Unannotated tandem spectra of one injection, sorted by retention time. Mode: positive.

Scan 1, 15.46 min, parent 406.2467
98.031, 2166
104.993, 1260
111.113, 1285
113.050, 1360
119.084, 3930
120.089, 2494
129.089, 1234
134.998, 2897
142.066, 2494
143.990, 1184
155.070, 1914
173.115, 1209
185.040, 1436
187.101, 1461
191.117, 1260
196.109, 9999
197.116, 5542
199.091, 1487
211.139, 2973
218.936, 1209
232.094, 3652
259.136, 1411
268.061, 1285
278.980, 1184
293.134, 7585
294.140, 1385
309.115, 1184
319.226, 1234
321.265, 1385
323.114, 1385
337.205, 1537
363.256, 1739
387.218, 1209
390.211, 2922
390.393, 1285
404.312, 2016

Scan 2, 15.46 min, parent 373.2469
97.061, 1878
97.111, 1647
102.087, 1763
110.101, 1915
111.055, 1915
118.977, 1992
123.120, 2759
129.981, 3909
130.085, 1915
139.112, 2413
158.097, 2796
170.016, 1801
187.150, 1915
190.015, 2107
192.013, 1801
236.170, 2721
245.236, 1878
247.049, 2874
249.106, 3065
253.272, 1763
255.233, 2989
259.049, 1801
271.051, 1724
273.152, 3526
283.258, 7320
304.199, 1839
313.190, 3143
325.323, 1686
326.232, 1878
330.334, 1763
355.281, 2528
357.317, 1992
371.213, 4406
371.254, 2911
371.291, 9999
371.329, 3372

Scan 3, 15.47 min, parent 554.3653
99.117, 392
131.069, 414
133.084, 936
169.198, 710
175.097, 452
177.110, 1446
190.166, 323
223.069, 511
257.246, 516
258.245, 323
265.163, 936
283.179, 478
293.226, 349
301.273, 565
310.989, 323
355.071, 323
371.211, 833
371.241, 355
449.348, 409
451.356, 495
485.340, 317
539.415, 1500
539.501, 349
540.416, 473
551.344, 779
551.370, 763
551.449, 570
551.629, 554
552.355, 1420
552.471, 500
552.851, 339
554.368, 9999

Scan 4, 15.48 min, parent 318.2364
105.068, 3424
117.950, 2523
118.069, 7927
121.094, 4684
137.921, 3152
137.935, 3963
145.102, 5494
148.113, 2792
150.028, 9999
171.097, 2973
179.975, 2612
182.890, 3243
185.074, 4233
186.996, 2342
199.127, 3602
201.120, 3243
210.113, 4233
210.995, 3602
215.099, 3874
215.126, 3152
216.171, 4775
219.162, 2431
220.170, 3874
232.075, 1982
233.092, 2612
238.010, 2882
239.204, 2792
242.107, 2523
250.146, 3963
260.128, 2792
302.190, 3243
304.248, 3694
305.210, 2431
316.201, 3694
316.233, 1982

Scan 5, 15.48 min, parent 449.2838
111.038, 70
125.057, 53
127.034, 116
142.057, 122
156.074, 188
167.994, 147
184.103, 76
199.091, 66
243.124, 53
246.109, 64
303.246, 78
337.158, 152
337.188, 102
345.213, 67
406.248, 53
447.285, 124
449.286, 9999

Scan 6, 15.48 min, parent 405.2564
98.031, 105
107.084, 115
109.095, 122
112.049, 117
119.087, 515
120.090, 127
128.041, 186
129.987, 339
132.984, 107
142.060, 204
196.109, 1545
197.111, 280
211.168, 161
212.123, 148
232.112, 138
233.075, 120
247.098, 143
255.177, 122
281.034, 107
287.149, 110
292.135, 140
293.130, 352
293.151, 354
294.137, 283
318.237, 117
331.247, 117
336.247, 265
338.264, 115
357.214, 115
390.219, 235
390.266, 127
401.995, 107
403.208, 117
403.264, 150
403.437, 135
405.260, 9999

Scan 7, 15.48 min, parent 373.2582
96.089, 337
100.072, 285
115.965, 256
129.981, 407
130.008, 244
132.986, 256
142.013, 244
149.015, 256
150.037, 320
150.111, 273
155.090, 250
158.099, 593
158.124, 372
163.055, 285
213.062, 279
232.106, 343
238.158, 343
249.125, 244
258.115, 285
276.126, 262
283.270, 663
284.259, 297
287.146, 256
294.153, 384
315.162, 262
318.234, 436
330.921, 285
354.345, 593
356.239, 250
358.184, 244
371.170, 256
371.240, 745
371.274, 925
371.307, 506
371.355, 465
373.253, 9999

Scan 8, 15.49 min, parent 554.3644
99.121, 1104
129.985, 2007
133.085, 2771
134.088, 1124
144.076, 1003
151.032, 1406
168.987, 984
169.191, 924
177.110, 963
186.101, 1385
195.110, 984
198.103, 924
215.087, 943
220.138, 1145
236.184, 1003
254.052, 924
256.119, 984
257.247, 1586
272.092, 1084
280.148, 1003
287.126, 1104
288.157, 1084
318.233, 1345
320.262, 1606
331.201, 1185
355.070, 984
396.073, 1104
407.308, 1164
448.315, 1024
495.240, 963
496.323, 943
507.293, 1164
551.339, 2971
551.651, 1205
552.356, 4497
554.368, 9999

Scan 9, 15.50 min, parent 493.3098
133.088, 50
142.053, 50
318.242, 73
381.183, 58
491.329, 106
493.313, 9999

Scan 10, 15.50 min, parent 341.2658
95.082, 906
95.095, 1221
96.085, 846
97.068, 2951
97.099, 1633
97.116, 866
99.088, 1240
100.074, 1771
110.108, 689
111.080, 1043
122.106, 945
124.118, 1043
125.093, 945
129.108, 964
135.115, 2323
137.136, 945
149.124, 2204
151.146, 1398
154.128, 748
155.138, 787
155.158, 964
163.105, 925
167.153, 866
172.007, 964
189.010, 748
211.034, 689
218.075, 728
232.104, 906
240.254, 886
252.238, 906
254.072, 827
255.242, 945
273.165, 787
339.112, 984
339.204, 768
341.267, 9999

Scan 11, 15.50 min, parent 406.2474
98.031, 888
119.083, 1516
120.087, 1194
129.981, 689
133.069, 980
135.005, 934
142.063, 2281
145.056, 704
149.016, 918
149.067, 1041
153.137, 1041
155.066, 735
167.070, 888
175.103, 1087
187.070, 704
194.086, 689
195.073, 704
196.111, 9999
197.108, 1363
199.087, 965
211.145, 1164
259.205, 827
273.257, 842
293.129, 4793
293.189, 1056
294.140, 1102
314.198, 1224
336.248, 781
347.161, 842
348.193, 750
348.223, 750
350.238, 689
390.234, 765
396.977, 735
404.310, 689
404.430, 704

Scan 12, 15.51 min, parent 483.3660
107.001, 188
114.084, 199
116.051, 368
117.047, 195
118.971, 195
172.115, 356
190.020, 188
204.128, 225
215.091, 199
217.074, 218
231.092, 199
238.950, 195
243.127, 191
255.019, 218
257.101, 206
292.225, 570
304.206, 210
311.303, 218
317.127, 210
320.259, 218
326.996, 199
341.118, 244
345.279, 266
350.222, 296
371.125, 229
373.214, 233
391.011, 199
400.115, 221
425.362, 240
437.365, 263
438.337, 199
439.105, 210
441.124, 368
481.274, 645
481.374, 1970
483.363, 9999

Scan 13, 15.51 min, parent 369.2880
109.120, 2357
128.071, 1521
131.085, 2129
158.093, 8324
168.178, 1711
171.124, 1711
174.125, 1938
177.126, 1938
184.201, 2015
194.116, 2851
195.107, 1559
198.125, 1596
199.151, 2015
201.165, 1596
214.064, 2167
218.177, 1559
269.248, 1559
281.258, 1977
283.262, 4563
283.331, 1825
285.026, 1825
285.073, 1635
286.102, 2546
295.288, 1863
324.325, 9999
325.313, 5969
325.342, 3840
341.203, 2015
348.967, 1596
367.210, 1596

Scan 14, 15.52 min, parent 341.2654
95.046, 1086
95.081, 1420
96.089, 1485
97.101, 3037
98.107, 1974
98.986, 1108
99.076, 842
100.089, 1885
102.091, 1175
108.092, 776
109.105, 2439
111.080, 1774
111.111, 931
114.091, 820
119.085, 776
125.115, 909
129.107, 975
132.077, 1086
133.121, 820
135.112, 1863
141.130, 1197
144.990, 1175
146.929, 909
149.134, 1551
156.142, 865
158.993, 1131
162.090, 842
187.039, 953
195.097, 1042
231.212, 798
233.271, 820
256.266, 820
269.281, 842
288.196, 798
295.120, 842
341.263, 9999

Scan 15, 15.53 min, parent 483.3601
118.055, 457
125.032, 405
125.098, 510
133.087, 396
167.997, 405
188.166, 449
222.954, 413
228.224, 677
231.102, 405
232.079, 396
235.032, 431
247.116, 475
260.124, 422
269.129, 413
287.112, 413
306.255, 510
313.102, 413
317.212, 413
320.244, 413
341.229, 405
343.162, 440
345.221, 387
346.261, 449
356.205, 580
373.174, 396
383.199, 405
421.324, 3051
421.362, 959
422.328, 1020
437.176, 536
443.407, 449
481.217, 431
481.308, 809
481.359, 2041
481.388, 1750
483.365, 9999

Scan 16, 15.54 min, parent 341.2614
97.100, 801
98.110, 1764
100.081, 1343
100.110, 1683
101.076, 922
108.090, 942
112.081, 1423
113.103, 1643
116.121, 1383
117.005, 762
121.100, 2905
123.093, 1162
125.096, 1462
125.130, 902
126.093, 742
133.103, 922
135.120, 1302
136.117, 1042
136.129, 1142
142.174, 862
149.149, 782
153.134, 1202
159.122, 1162
161.016, 1082
168.015, 782
169.162, 1042
172.012, 782
178.006, 782
186.227, 842
215.097, 1002
227.175, 1042
232.090, 1362
280.280, 842
322.327, 821
339.283, 962
341.261, 9999

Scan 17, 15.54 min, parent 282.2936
95.050, 1290
95.085, 9999
96.081, 772
97.066, 4016
97.101, 8998
98.064, 724
99.114, 808
100.075, 4401
100.109, 1737
102.090, 1423
105.068, 1110
107.084, 2605
108.090, 663
109.101, 3015
111.081, 5595
111.115, 1302
114.091, 3703
116.104, 868
119.081, 663
121.099, 2436
123.113, 1363
124.971, 676
125.095, 2303
128.110, 3088
129.108, 663
129.149, 736
133.024, 663
133.097, 651
134.097, 1532
135.113, 1604
142.121, 1134
149.134, 2110
153.124, 1086
163.144, 760
175.148, 688
191.164, 663

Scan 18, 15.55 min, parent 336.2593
95.085, 1689
95.092, 1750
97.063, 4885
97.101, 9999
100.074, 5009
107.085, 4033
107.965, 746
109.099, 4414
111.087, 1734
111.115, 2252
114.090, 2649
121.102, 3623
125.101, 2893
129.108, 837
135.116, 4047
140.101, 989
142.133, 746
142.167, 807
149.127, 1339
151.146, 731
156.141, 807
162.049, 715
163.148, 1157
167.141, 1294
170.156, 1278
174.006, 837
177.171, 853
184.172, 761
194.119, 1385
196.051, 715
231.065, 807
232.155, 700
256.263, 1233
296.281, 1020
296.325, 1081
334.235, 1294

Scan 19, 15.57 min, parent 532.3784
117.977, 841
118.075, 828
121.063, 5453
133.087, 9999
147.079, 2047
149.099, 1570
150.073, 828
165.091, 7768
174.120, 898
177.110, 2665
211.001, 813
233.190, 5625
234.194, 1220
236.166, 1122
251.073, 953
252.128, 940
259.207, 981
263.133, 1094
277.218, 6280
278.211, 1557
303.264, 1038
318.783, 1122
319.240, 1921
321.251, 1612
359.210, 1051
363.798, 1332
365.107, 813
403.231, 1220
451.802, 883
489.359, 1543
529.386, 1795
529.425, 1865
530.274, 2188
530.413, 5091
530.488, 883
532.381, 6395

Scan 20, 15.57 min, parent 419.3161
119.087, 1181
127.034, 526
149.018, 853
187.071, 401
293.137, 1142
334.227, 496
417.210, 582
417.282, 9999

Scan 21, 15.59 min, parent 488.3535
100.075, 1327
121.065, 1970
122.069, 1259
133.083, 3871
134.089, 1409
147.084, 1190
165.093, 3065
177.118, 1259
184.064, 753
189.097, 753
199.139, 821
209.124, 794
210.111, 6498
211.102, 739
233.190, 3858
234.196, 698
239.045, 1012
277.217, 3639
278.223, 916
315.183, 1122
316.214, 753
318.180, 780
318.246, 1135
319.159, 794
332.205, 698
336.247, 780
359.219, 985
361.242, 753
399.196, 698
441.183, 725
442.348, 753
443.339, 1259
443.460, 684
485.365, 1286
486.235, 835
486.384, 9999

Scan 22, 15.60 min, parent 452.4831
318.249, 588
450.290, 9999
452.483, 3506

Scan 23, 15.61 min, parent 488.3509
121.066, 4492
127.111, 841
133.087, 4748
134.092, 735
147.079, 1118
156.139, 862
165.090, 2970
167.108, 894
177.110, 799
181.020, 628
195.120, 713
209.112, 1107
210.107, 6847
210.148, 937
211.107, 1693
220.130, 777
228.266, 628
233.191, 3566
235.130, 713
235.189, 692
249.225, 724
253.145, 660
270.243, 2193
277.213, 3663
278.226, 1182
302.244, 831
318.240, 2225
320.251, 1086
350.229, 639
359.212, 1267
449.359, 852
450.351, 777
485.385, 1054
486.268, 1171
486.387, 9999
486.523, 745

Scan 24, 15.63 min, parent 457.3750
118.970, 5884
119.082, 6002
135.080, 6314
175.012, 3295
221.008, 4745
331.111, 5844
345.103, 3999
455.227, 3411
455.292, 5963
455.360, 9999

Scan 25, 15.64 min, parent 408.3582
119.084, 705
196.113, 1594
197.112, 457
406.258, 9999

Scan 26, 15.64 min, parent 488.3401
121.063, 7332
122.062, 900
133.086, 3865
135.107, 768
147.078, 1752
165.089, 5987
174.125, 900
177.110, 1993
196.091, 936
209.117, 708
210.108, 7535
213.117, 708
231.116, 888
231.172, 708
233.188, 4703
234.179, 840
234.209, 708
235.033, 672
270.241, 1068
277.210, 4091
316.236, 888
318.239, 2832
341.272, 1152
359.196, 936
414.265, 744
444.367, 696
471.334, 888
486.236, 888
486.281, 1308
486.323, 1320
486.381, 9999

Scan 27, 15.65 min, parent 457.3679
119.084, 9999
129.057, 2957
165.090, 2629
205.081, 2770
259.066, 2675
261.124, 3146
313.162, 4036
314.168, 3380
320.260, 4459
331.107, 4320
331.129, 4411
371.225, 2675
455.187, 3615
455.310, 6243
455.357, 6057

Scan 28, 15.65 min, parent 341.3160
95.085, 9999
102.094, 5031
107.084, 5545
109.101, 5658
111.077, 5545
121.103, 5771
133.098, 5315
135.116, 4859
136.117, 5428
137.132, 3429
142.132, 5487
143.122, 3601
167.148, 3030
228.058, 3373
233.232, 4801
236.147, 4286
248.218, 3030
257.271, 3544
297.322, 4571

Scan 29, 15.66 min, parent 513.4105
133.084, 1567
172.110, 497
177.115, 514
425.220, 398
439.211, 377
511.392, 9291
513.405, 9999

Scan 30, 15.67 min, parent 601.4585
116.053, 201
117.085, 175
133.083, 186
142.104, 190
302.254, 241
318.250, 208
320.253, 362
363.793, 212
372.982, 175
387.218, 194
437.190, 183
466.794, 216
552.435, 208
599.313, 267
599.447, 997
599.525, 208
601.463, 9999

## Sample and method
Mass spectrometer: compact
Preparation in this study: Cultures grown on Cheese Curd Agar, extracted with acetonitrile, analysed by LC-MS/MS on a Bruker compact instrument.
Sample: method: LC-MS/MS, Bruker compact; extract: acetonitrile; run type: medium control; medium: Cheese Curd Agar
Data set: 20200304 WT laeA P.solitum extracts
Tags: fungi, laeA
